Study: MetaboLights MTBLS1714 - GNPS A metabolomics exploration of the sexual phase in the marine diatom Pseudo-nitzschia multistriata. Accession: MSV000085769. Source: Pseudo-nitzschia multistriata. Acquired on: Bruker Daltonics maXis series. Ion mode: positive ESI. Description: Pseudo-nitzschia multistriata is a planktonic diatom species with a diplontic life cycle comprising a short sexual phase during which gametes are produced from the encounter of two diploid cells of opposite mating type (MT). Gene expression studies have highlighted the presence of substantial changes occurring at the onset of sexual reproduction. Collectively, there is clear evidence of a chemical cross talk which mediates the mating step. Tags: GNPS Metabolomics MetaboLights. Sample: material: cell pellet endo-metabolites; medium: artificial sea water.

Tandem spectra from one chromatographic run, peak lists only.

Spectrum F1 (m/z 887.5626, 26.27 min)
431.1855 <13%>
433.2379 <17%>
445.2015 <17%>
446.2085 <13%>
447.2171 <12%>
459.2173 <23%>
460.2249 <29%>
461.2322 <26%>
505.2234 <15%>
887.5673 <100%>

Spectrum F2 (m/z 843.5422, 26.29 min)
405.2071 <10%>
420.2297 <10%>
445.2016 <9%>
460.2257 <13%>
488.2206 <17%>
503.2446 <53%>
504.2470 <23%>
565.2445 <100%>
566.2468 <30%>
843.5434 <19%>

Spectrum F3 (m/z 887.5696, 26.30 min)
431.1859 <11%>
433.2379 <16%>
445.2025 <15%>
446.2074 <11%>
447.2161 <13%>
459.2171 <20%>
460.2245 <24%>
461.2315 <20%>
817.6306 <11%>
887.5677 <100%>

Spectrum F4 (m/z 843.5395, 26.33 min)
420.2309 <9%>
447.2164 <10%>
460.2255 <10%>
488.2202 <21%>
489.2237 <8%>
503.2446 <57%>
504.2469 <21%>
565.2444 <100%>
566.2476 <38%>
843.5411 <24%>

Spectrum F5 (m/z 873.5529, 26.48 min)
447.2174 <16%>
459.2184 <22%>
460.2260 <36%>
461.2327 <28%>
533.2554 <34%>
593.2762 <41%>
594.2783 <19%>
595.2540 <18%>
871.5743 <100%>
873.5562 <37%>

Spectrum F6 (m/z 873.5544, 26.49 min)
459.2187 <25%>
460.2245 <48%>
461.2312 <36%>
533.2540 <43%>
535.2339 <27%>
593.2755 <54%>
594.2786 <24%>
595.2547 <36%>
871.5735 <100%>
873.5533 <60%>

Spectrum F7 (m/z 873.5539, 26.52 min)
459.2186 <27%>
460.2254 <40%>
461.2319 <32%>
462.2046 <25%>
533.2556 <36%>
535.2344 <36%>
593.2755 <61%>
595.2552 <49%>
871.5738 <100%>
873.5544 <93%>

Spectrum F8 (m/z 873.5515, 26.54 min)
435.2164 <29%>
460.2242 <34%>
461.2311 <32%>
462.2036 <27%>
533.2541 <29%>
535.2333 <42%>
593.2744 <42%>
595.2543 <51%>
871.5725 <74%>
873.5524 <100%>

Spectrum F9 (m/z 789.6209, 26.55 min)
789.4930 <12%>
789.6205 <100%>

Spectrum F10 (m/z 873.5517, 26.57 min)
460.2246 <24%>
461.2307 <23%>
462.2041 <26%>
533.2547 <25%>
535.2331 <45%>
593.2745 <35%>
595.2545 <56%>
596.2568 <24%>
871.5728 <67%>
873.5525 <100%>

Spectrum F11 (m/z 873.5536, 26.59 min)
435.2173 <23%>
460.2247 <28%>
461.2319 <25%>
462.2044 <24%>
533.2542 <26%>
535.2341 <39%>
593.2756 <39%>
595.2549 <55%>
871.5729 <66%>
873.5527 <100%>

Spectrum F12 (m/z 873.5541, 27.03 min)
447.2171 <17%>
459.2181 <22%>
460.2251 <40%>
461.2309 <35%>
505.2237 <16%>
533.2545 <39%>
593.2755 <49%>
594.2774 <23%>
595.2550 <34%>
871.5733 <100%>

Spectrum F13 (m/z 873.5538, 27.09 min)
433.2384 <20%>
445.2028 <23%>
459.2178 <27%>
460.2247 <51%>
461.2318 <44%>
533.2546 <40%>
593.2751 <52%>
594.2781 <21%>
595.2547 <29%>
871.5724 <100%>

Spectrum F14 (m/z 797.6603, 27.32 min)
543.4363 <5%>
797.6628 <100%>

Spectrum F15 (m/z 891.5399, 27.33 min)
510.2026 <27%>
511.2058 <11%>
524.2181 <13%>
539.2423 <100%>
540.2443 <35%>
615.2582 <32%>
616.2618 <16%>
823.6797 <22%>
824.6818 <13%>
891.5393 <62%>

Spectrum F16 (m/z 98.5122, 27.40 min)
57.9350 <11%>
72.9370 <39%>
77.9987 <39%>
81.9372 <19%>
82.9967 <13%>
87.0039 <100%>
88.0042 <29%>
89.0020 <12%>
96.0093 <20%>
97.0097 <28%>

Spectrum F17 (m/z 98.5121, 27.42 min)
55.9347 <8%>
57.9347 <6%>
72.9371 <39%>
77.9988 <36%>
81.9373 <19%>
82.9966 <12%>
87.0041 <100%>
88.0043 <14%>
96.0094 <19%>
97.0097 <16%>

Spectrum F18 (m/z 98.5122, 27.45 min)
55.9344 <5%>
68.9933 <6%>
72.9371 <27%>
77.9987 <57%>
81.9377 <12%>
82.9965 <25%>
87.0041 <100%>
88.0045 <13%>
96.0097 <19%>
97.0095 <7%>

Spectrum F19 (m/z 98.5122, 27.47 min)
68.9938 <8%>
72.9372 <26%>
77.9989 <50%>
81.9377 <14%>
82.9967 <25%>
86.0064 <5%>
87.0042 <100%>
88.0046 <7%>
96.0096 <17%>
97.0098 <6%>

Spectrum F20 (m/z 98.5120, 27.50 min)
68.9936 <6%>
72.9372 <25%>
77.9989 <53%>
78.9990 <4%>
81.9376 <12%>
82.9968 <27%>
86.0064 <5%>
87.0042 <100%>
88.0045 <8%>
96.0095 <18%>

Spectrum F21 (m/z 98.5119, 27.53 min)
68.9932 <5%>
72.9371 <27%>
77.9987 <41%>
81.9374 <13%>
82.9964 <17%>
86.0063 <5%>
87.0041 <100%>
88.0045 <5%>
96.0093 <17%>
97.0096 <5%>

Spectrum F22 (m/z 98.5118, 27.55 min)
68.9934 <8%>
72.9371 <26%>
77.9987 <49%>
81.9374 <13%>
82.9965 <22%>
86.0065 <4%>
87.0040 <100%>
88.0043 <5%>
96.0095 <19%>
96.9998 <5%>

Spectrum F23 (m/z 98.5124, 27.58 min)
55.9343 <4%>
68.9934 <6%>
72.9370 <27%>
77.9987 <50%>
81.9374 <13%>
82.9965 <21%>
86.0065 <4%>
87.0040 <100%>
88.0042 <6%>
96.0093 <16%>

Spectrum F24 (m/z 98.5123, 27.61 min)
55.9344 <9%>
68.9936 <4%>
72.9371 <46%>
77.9986 <45%>
81.9372 <19%>
82.9963 <17%>
86.0065 <4%>
87.0039 <100%>
88.0046 <4%>
96.0093 <20%>

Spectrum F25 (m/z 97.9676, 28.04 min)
55.9340 <11%>
72.9372 <34%>
77.9986 <33%>
81.9371 <20%>
82.9965 <15%>
87.0039 <100%>
96.0094 <21%>

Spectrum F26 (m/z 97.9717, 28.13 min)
55.9341 <8%>
72.9370 <26%>
77.9986 <31%>
81.9374 <16%>
82.9961 <15%>
86.0064 <10%>
87.0040 <100%>
96.0092 <21%>
